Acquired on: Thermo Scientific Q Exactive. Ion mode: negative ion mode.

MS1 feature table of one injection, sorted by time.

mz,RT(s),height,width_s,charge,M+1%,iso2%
256.995,324,6.0e4,13,-,-,-
128.072,324,5.9e4,24,-,-,-
204.970,324,5.5e4,13,-,-,-
236.971,325,1.8e5,48,-,-,-
501.665,325,5.0e4,5,-,-,-
127.997,325,4.6e4,64,-,-,-
513.665,325,4.4e4,4,-,-,-
141.070,326,1.5e5,10,-,-,-
106.024,326,1.1e5,21,-,-,-
314.946,327,2.3e5,46,-,-,-
304.071,327,1.4e5,8,-,-,-
143.991,328,3.2e5,43,-,-,-
223.020,328,2.4e5,43,-,-,-
195.077,328,1.5e5,6,-,-,-
264.033,328,6.1e4,25,-,-,-
118.993,328,2.3e5,15,-,-,-
232.975,329,5.9e4,29,-,-,-
261.047,329,7.8e4,6,-,-,-
116.112,329,6.2e4,5,-,-,-
225.994,329,6.1e4,20,-,-,-
153.067,329,5.9e4,6,-,-,-
135.045,330,1.2e5,6,-,-,-
219.977,330,6.7e4,29,-,-,-
107.994,331,9.9e4,53,-,-,-
141.071,331,9.4e4,18,-,-,-
76.012,331,6.0e4,47,-,-,-
299.006,331,1.1e5,28,-,-,-
119.018,332,4.3e5,4,-,-,-
360.071,332,5.0e4,11,-,-,-
153.017,333,1.4e5,26,-,-,-
146.046,333,9.6e4,31,-,-,-
105.955,333,9.4e4,27,-,-,-
137.905,334,4.4e4,22,-,-,-
105.019,335,1.1e5,5,-,-,-
218.033,335,9.8e4,22,-,-,-
248.973,335,7.7e4,31,-,-,-
88.997,335,4.6e4,21,-,-,-
244.056,335,4.0e5,22,-,-,-
106.986,335,1.4e5,46,-,-,-
283.029,335,9.7e4,26,-,-,-
99.045,335,5.6e4,114,-,-,-
263.038,335,5.4e4,23,-,-,-
305.023,335,5.2e4,24,-,-,-
403.071,335,4.6e4,22,-,-,-
84.009,336,2.5e5,167,-,-,-
403.083,336,8.4e4,25,-,-,-
264.072,336,6.1e4,15,-,-,-
246.981,336,5.7e4,39,-,-,-
72.993,336,2.3e5,33,-,-,-
119.077,337,2.0e5,15,-,-,-
158.939,337,1.6e5,46,-,-,-
241.081,337,1.5e5,19,-,-,-
135.045,337,1.1e5,5,-,-,-
245.027,337,6.0e4,25,-,-,-
166.984,337,5.2e4,33,-,-,-
239.197,337,4.8e4,16,-,-,-
277.033,338,1.2e5,23,-,-,-
125.024,338,8.1e4,21,-,-,-
441.122,338,7.9e4,21,-,-,-
419.141,338,5.6e4,15,-,-,-
72.017,338,4.9e4,16,-,-,-
313.946,338,4.7e4,40,-,-,-
199.038,338,8.0e4,9,-,-,-
89.051,338,4.8e4,26,-,-,-
118.993,339,2.4e5,6,-,-,-
99.009,339,1.6e5,35,-,-,-
343.062,339,5.1e4,25,-,-,-
105.019,339,2.1e5,5,-,-,-
261.059,339,2.0e5,23,-,-,-
218.006,339,1.2e5,45,-,-,-
95.014,339,1.1e5,18,-,-,-
321.068,339,1.0e5,22,-,-,-
337.044,340,3.2e5,11,1,12,-
547.168,340,2.0e5,15,1,21,-
187.072,340,1.9e5,11,-,-,-
201.038,340,1.6e5,26,-,-,-
122.025,340,1.1e5,66,-,-,-
191.020,340,9.2e4,23,-,-,-
225.062,340,7.8e4,22,-,-,-
361.124,340,5.2e4,16,-,-,-
366.109,341,4.2e5,18,-,-,-
131.035,341,4.2e5,22,1,7,-
321.080,341,3.6e5,22,-,-,-
90.028,341,1.7e5,29,-,-,-
243.049,341,1.0e5,22,-,-,-
135.045,341,9.9e4,4,-,-,-
223.046,341,8.3e4,19,-,-,-
205.052,341,6.7e4,19,-,-,-
463.093,341,5.9e4,20,-,-,-
97.029,341,5.8e4,30,-,-,-
141.030,341,5.6e4,46,-,-,-
103.004,341,4.5e4,18,-,-,-
149.045,341,3.0e5,19,-,-,-
381.101,341,1.9e5,22,-,-,-
546.172,341,5.0e4,15,-,-,-
263.097,342,2.6e5,7,1,13,-
281.108,342,2.5e5,6,1,11,-
179.133,342,1.1e5,15,-,-,-
162.049,342,8.5e4,18,-,-,-
85.029,342,2.5e5,23,-,-,-
114.056,342,1.2e5,15,-,-,-
220.996,342,4.5e4,43,-,-,-
242.176,344,3.4e5,18,-,-,-
136.863,344,5.5e4,7,-,-,-
162.839,344,5.0e4,3,-,-,-
228.081,345,1.5e5,13,-,-,-
241.930,345,1.5e5,17,-,-,-
133.051,345,8.4e4,45,-,-,-
102.028,345,5.7e4,22,-,-,-
127.015,345,5.2e4,5,-,-,-
133.014,345,4.4e4,26,-,-,-
255.047,345,1.0e5,18,-,-,-
125.018,346,3.7e5,12,-,-,-
119.077,346,2.5e5,24,-,-,-
242.173,346,1.1e5,5,-,-,-
106.025,346,1.0e5,16,-,-,-
179.134,346,8.6e4,18,-,-,-
408.145,346,7.3e4,12,-,-,-
86.025,346,4.4e4,37,-,-,-
216.099,348,5.9e4,14,-,-,-
140.964,348,1.2e5,11,-,-,-
98.007,348,1.1e5,12,-,-,-
221.067,348,7.1e4,33,-,-,-
129.019,349,2.1e5,21,-,-,-
105.019,349,1.3e5,7,-,-,-
135.045,349,1.1e5,11,-,-,-
134.895,349,7.3e4,10,-,-,-
102.056,349,2.9e5,19,-,-,-
79.957,349,1.2e5,13,-,-,-
209.949,349,1.1e5,8,-,-,-
240.036,349,5.0e4,15,-,-,-
243.899,350,6.1e4,4,-,-,-
94.972,351,2.4e5,70,-,-,-
111.947,351,1.0e5,13,-,-,-
419.057,351,4.8e4,4,-,-,-
162.940,352,2.0e5,4,-,-,-
98.967,352,1.6e5,11,-,-,-
165.019,352,8.2e4,10,-,-,-
134.865,353,3.2e5,3,-,-,-
134.866,353,2.3e5,3,-,-,-
136.863,353,1.6e5,3,-,-,-
112.999,353,9.6e4,52,-,-,-
135.030,353,9.5e4,22,-,-,-
278.929,353,6.7e4,2,-,-,-
100.023,353,5.6e4,14,-,-,-
161.944,353,4.7e4,2,-,-,-
281.107,354,3.1e5,2,-,-,-
168.030,354,6.1e4,3,-,-,-
191.056,354,4.9e4,58,-,-,-
180.041,354,4.8e4,8,-,-,-
123.020,354,4.4e4,9,-,-,-
147.946,355,4.5e5,3,-,-,-
233.086,355,2.6e5,2,-,-,-
237.061,355,2.2e5,2,-,-,-
150.002,355,2.1e5,4,-,-,-
177.040,355,2.0e5,3,-,-,-
103.957,355,1.6e5,3,-,-,-
207.051,355,1.3e5,2,-,-,-
235.181,355,1.3e5,3,-,-,-
97.977,355,1.3e5,2,-,-,-
135.045,355,1.2e5,9,-,-,-
147.030,355,1.1e5,2,-,-,-
94.030,355,1.0e5,177,-,-,-
197.048,355,8.3e4,4,-,-,-
346.259,355,5.8e4,3,-,-,-
168.067,355,5.7e4,3,-,-,-
180.037,355,5.3e4,18,-,-,-
120.017,355,5.3e4,3,-,-,-
337.054,355,3.7e5,5,1,10,6
156.962,355,1.9e5,2,-,-,-
156.002,355,6.9e4,5,-,-,-
435.031,356,1.4e5,4,-,-,-
786.786,356,7.4e4,4,-,-,-
510.933,356,5.2e4,4,-,-,-
506.888,357,1.9e5,9,-,-,-
212.957,357,1.4e5,7,-,-,-
139.975,357,1.1e5,7,-,-,-
355.919,357,1.0e5,8,-,-,-
353.157,357,9.5e4,3,-,-,-
171.006,357,9.5e4,8,-,-,-
396.979,357,8.9e4,5,-,-,-
172.985,357,8.5e4,8,-,-,-
145.968,357,8.4e4,5,-,-,-
884.763,357,6.5e4,5,-,-,-
453.896,357,6.2e4,3,-,-,-
113.001,357,5.6e4,4,-,-,-
736.798,357,5.2e4,5,-,-,-
550.878,357,3.5e5,6,1,14,43
356.941,357,2.5e5,6,-,-,-
97.977,357,1.9e5,4,-,-,-
314.980,357,1.8e5,13,-,-,-
258.964,357,1.6e5,5,-,-,-
157.929,357,1.5e5,4,-,-,-
784.787,357,1.4e5,6,-,-,-
114.980,357,1.4e5,14,-,-,-
412.957,357,1.3e5,5,-,-,-
338.929,357,1.1e5,5,-,-,-
338.969,357,1.0e5,10,-,-,-
436.945,357,8.4e4,3,-,-,-
356.922,357,8.0e4,6,-,-,-
214.049,357,7.8e4,4,-,-,-
590.831,357,5.8e4,5,-,-,-
228.064,357,5.4e4,4,-,-,-
452.901,358,3.9e5,8,-,-,-
354.924,358,3.2e5,7,-,-,-
434.948,358,2.7e5,8,-,-,-
744.853,358,2.4e5,5,1,23,36
648.855,358,1.9e5,9,-,-,-
686.811,358,1.8e5,7,-,-,-
454.917,358,1.8e5,5,-,-,-
410.909,358,1.6e5,7,-,-,-
454.899,358,1.5e5,6,-,-,-
240.952,358,1.5e5,6,-,-,-
328.900,358,1.4e5,6,-,-,-
426.877,358,1.0e5,2,-,-,-
352.730,358,1.0e5,3,-,-,-
650.853,358,9.6e4,8,-,-,-
532.924,358,8.9e4,7,-,-,-
116.044,358,8.3e4,63,-,-,-
187.001,358,6.9e4,11,-,-,-
136.942,358,6.3e4,6,-,-,-
332.953,358,5.4e4,6,-,-,-
155.083,358,4.9e4,9,-,-,-
256.947,359,1.9e5,9,-,-,-
299.002,359,1.6e5,15,-,-,-
219.006,359,8.1e4,4,-,-,-
352.734,359,7.7e4,5,-,-,-
330.898,359,7.3e4,6,-,-,-
337.974,359,6.4e4,6,-,-,-
301.000,359,5.7e4,7,-,-,-
137.996,359,2.1e5,11,-,-,-
230.923,359,1.3e5,5,-,-,-
588.833,359,1.1e5,12,-,-,-
882.763,359,7.9e4,5,-,-,-
552.894,359,7.3e4,5,-,-,-
688.809,360,9.7e4,5,-,-,-
239.997,360,9.1e4,2,-,-,-
409.914,360,5.4e4,5,-,-,-
508.886,360,7.1e4,7,-,-,-
158.970,361,4.3e5,14,-,-,-
119.077,361,2.5e5,13,-,-,-
490.857,361,1.5e5,14,-,-,-
392.937,361,5.0e4,11,-,-,-
108.902,361,5.0e4,6,-,-,-
166.993,361,8.3e4,15,-,-,-
180.957,361,6.0e4,3,-,-,-
158.925,362,2.1e5,10,-,-,-
87.009,363,3.5e5,5,-,-,-
392.880,363,1.7e5,13,-,-,-
103.957,363,1.6e5,6,-,-,-
92.011,363,7.2e4,15,-,-,-
227.015,363,6.5e4,5,-,-,-
222.098,363,5.7e4,13,-,-,-
124.052,363,4.6e4,3,-,-,-
121.040,363,2.5e5,3,-,-,-
162.077,363,2.0e5,64,-,-,-
235.181,363,1.6e5,5,-,-,-
207.051,363,6.6e4,5,-,-,-
159.066,363,5.9e4,6,-,-,-
191.108,363,5.9e4,6,-,-,-
267.090,363,5.8e4,6,-,-,-
352.213,363,5.8e4,5,-,-,-
105.019,363,5.1e4,3,-,-,-
180.037,363,5.1e4,6,-,-,-
269.212,363,4.9e4,10,-,-,-
139.051,363,4.9e4,6,-,-,-
155.046,363,4.6e4,11,-,-,-
459.326,363,4.4e4,5,-,-,-
147.068,364,1.4e5,7,-,-,-
322.124,364,1.2e5,7,-,-,-
197.049,364,1.1e5,4,-,-,-
346.260,364,1.0e5,5,-,-,-
265.075,364,9.7e4,6,-,-,-
168.066,364,8.6e4,5,-,-,-
146.025,364,7.8e4,12,-,-,-
166.016,364,7.3e4,12,-,-,-
237.061,364,6.8e4,4,-,-,-
155.072,364,6.8e4,9,-,-,-
325.184,364,5.6e4,4,-,-,-
161.963,364,5.3e4,5,-,-,-
249.149,364,5.0e4,4,-,-,-
311.169,364,4.9e4,3,-,-,-
623.572,364,4.9e4,4,-,-,-
590.813,364,4.7e4,6,-,-,-
150.002,364,2.5e5,8,-,-,-
148.062,364,2.0e5,77,-,-,-
135.045,364,1.5e5,5,-,-,-
108.046,364,1.3e5,12,-,-,-
105.955,364,1.2e5,6,-,-,-
136.040,364,9.9e4,13,-,-,-
215.051,364,6.9e4,6,-,-,-
166.050,364,6.6e4,6,-,-,-
224.165,364,6.5e4,5,-,-,-
112.923,364,5.7e4,5,-,-,-
168.030,364,5.5e4,11,-,-,-
146.046,364,5.0e4,8,-,-,-
150.056,364,4.6e4,5,-,-,-
417.322,364,4.4e4,6,-,-,-
118.041,365,9.1e4,15,-,-,-
241.217,365,4.6e4,9,-,-,-
79.957,365,4.5e4,9,-,-,-
138.020,365,3.4e5,10,-,-,-
281.108,365,1.2e5,5,-,-,-
140.964,365,1.1e5,3,-,-,-
107.994,365,8.7e4,9,-,-,-
218.006,365,7.9e4,12,-,-,-
394.878,365,6.1e4,6,-,-,-
492.836,365,5.6e4,8,-,-,-
144.045,365,5.1e4,15,-,-,-
82.041,366,4.5e4,11,-,-,-
180.030,366,4.4e4,6,-,-,-
96.009,366,4.4e4,14,-,-,-
85.029,367,6.4e4,15,-,-,-
146.908,367,6.3e4,8,-,-,-
116.935,367,5.8e4,9,-,-,-
294.903,367,2.3e5,17,-,-,-
202.026,367,1.6e5,13,-,-,-
135.045,367,1.5e5,6,-,-,-
106.986,367,1.3e5,10,-,-,-
296.901,367,5.9e4,9,-,-,-
125.899,368,4.3e5,8,-,-,-
118.993,368,2.5e5,9,-,-,-
114.936,368,1.3e5,12,-,-,-
284.267,368,1.0e5,12,-,-,-
394.859,368,6.9e4,6,-,-,-
159.102,368,6.2e4,10,-,-,-
185.118,368,4.7e4,11,-,-,-
334.838,368,4.4e4,5,-,-,-
134.866,368,3.3e5,7,-,-,-
135.030,368,1.5e5,6,-,-,-
145.050,368,1.3e5,6,-,-,-
165.040,368,1.2e5,15,-,-,-
183.004,368,9.7e4,11,-,-,-
171.066,368,7.1e4,13,-,-,-
155.874,368,6.7e4,7,-,-,-
94.990,368,5.5e4,6,-,-,-
296.882,368,5.0e4,7,-,-,-
211.097,368,4.6e4,6,-,-,-
242.176,369,2.9e5,12,1,15,-
136.863,369,2.5e5,7,-,-,-
131.035,369,1.4e5,5,-,-,-
161.944,369,1.4e5,6,-,-,-
98.967,369,1.4e5,4,-,-,-
159.066,369,9.6e4,6,-,-,-
236.861,369,8.0e4,4,-,-,-
252.892,369,7.7e4,6,-,-,-
202.029,369,7.5e4,18,-,-,-
145.087,369,4.8e4,8,-,-,-
181.014,369,4.6e4,6,-,-,-
117.019,370,3.5e5,13,-,-,-
137.024,370,2.1e5,5,-,-,-
245.043,370,2.0e5,13,-,-,-
160.949,370,1.2e5,6,-,-,-
228.160,370,4.4e4,10,-,-,-
157.055,370,4.2e5,4,-,-,-
156.928,370,3.2e5,4,-,-,-
119.077,370,2.6e5,3,-,-,-
100.004,370,1.7e5,99,-,-,-
88.040,370,1.3e5,14,-,-,-
156.001,370,8.0e4,10,-,-,-
105.019,370,7.7e4,7,-,-,-
158.082,370,6.5e4,6,-,-,-
376.906,370,5.6e4,6,-,-,-
121.039,371,2.9e5,9,-,-,-
143.991,371,2.4e5,2,-,-,-
127.897,371,2.0e5,8,-,-,-
278.929,371,1.4e5,4,-,-,-
174.992,371,1.3e5,12,-,-,-
165.019,371,1.3e5,4,-,-,-
126.056,371,1.0e5,132,-,-,-
294.960,371,7.1e4,5,-,-,-
236.918,371,6.8e4,3,-,-,-
220.887,371,6.2e4,3,-,-,-
173.082,371,5.7e4,6,-,-,-
203.023,371,2.0e5,14,-,-,-
262.955,371,1.8e5,2,-,-,-
116.929,371,1.6e5,4,-,-,-
116.035,371,1.5e5,15,-,-,-
145.971,371,9.4e4,2,-,-,-
101.981,371,9.2e4,2,-,-,-
136.862,371,8.7e4,7,-,-,-
100.023,371,5.7e4,6,-,-,-
119.008,371,5.5e4,6,-,-,-
182.989,371,5.1e4,8,-,-,-
376.963,371,4.9e4,2,-,-,-
206.942,371,4.6e4,12,-,-,-
158.939,372,2.3e5,3,-,-,-
278.986,372,1.8e5,3,-,-,-
172.958,372,6.8e4,4,-,-,-
157.976,372,6.6e4,3,-,-,-
242.052,372,6.6e4,2,-,-,-
196.983,372,5.5e4,3,-,-,-
200.023,373,1.7e5,2,-,-,-
156.912,373,1.5e5,6,-,-,-
119.976,373,1.2e5,2,-,-,-
87.020,373,1.1e5,3,-,-,-
442.992,373,9.9e4,3,-,-,-
138.988,373,5.2e4,2,-,-,-
94.981,373,3.4e5,2,-,-,-
197.048,373,3.3e5,3,-,-,-
